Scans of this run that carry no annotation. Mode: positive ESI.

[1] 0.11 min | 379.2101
strong (>30%): 214.954
medium (5-30%): 258.953 256.964 232.965 275.010 172.942 319.003 196.944 149.022 257.000

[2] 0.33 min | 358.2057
strong (>30%): 341.074 341.162
medium (5-30%): 133.080 103.032 89.056 295.160 147.057 256.951 235.103
weak (<5%): 323.153

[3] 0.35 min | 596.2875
strong (>30%): 596.286 561.259 433.209
medium (5-30%): 217.106 579.262 173.080 389.175 345.155 155.070 381.907

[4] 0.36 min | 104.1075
strong (>30%): 60.080 58.064
medium (5-30%): 59.071

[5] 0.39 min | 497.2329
strong (>30%): 497.235 136.940 316.920
medium (5-30%): 218.943 234.917 398.922 300.947 332.895
weak (<5%): 414.900

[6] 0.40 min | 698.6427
strong (>30%): 698.645 292.876 270.828 518.674 294.872
medium (5-30%): 114.893 600.676 112.896 502.693 166.950

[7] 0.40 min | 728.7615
strong (>30%): 728.767 548.791 292.876 294.872 450.805 630.776 532.804
medium (5-30%): 270.829 310.846 532.641

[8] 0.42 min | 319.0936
strong (>30%): 319.094 138.938 136.940
medium (5-30%): 220.942 236.916 218.944
weak (<5%): 233.033 94.932 112.896 274.908

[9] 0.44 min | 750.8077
strong (>30%): 750.798 292.875 652.823 554.858 166.951
medium (5-30%): 488.803 570.815 570.754 554.884 472.846

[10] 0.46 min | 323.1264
strong (>30%): 323.125 262.980
medium (5-30%): 136.938 305.120 112.896 114.895 166.950
weak (<5%): 104.992 59.060 225.052

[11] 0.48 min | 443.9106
strong (>30%): 383.973 443.906
medium (5-30%): 405.951 407.961 427.319 337.969 293.984 426.306 383.993 346.022

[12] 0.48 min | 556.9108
strong (>30%): 392.908 556.916 376.929 294.928
medium (5-30%): 458.927 496.815 136.938 444.904 292.876 160.907

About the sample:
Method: positive ion mode
Run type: pooled QC
Title: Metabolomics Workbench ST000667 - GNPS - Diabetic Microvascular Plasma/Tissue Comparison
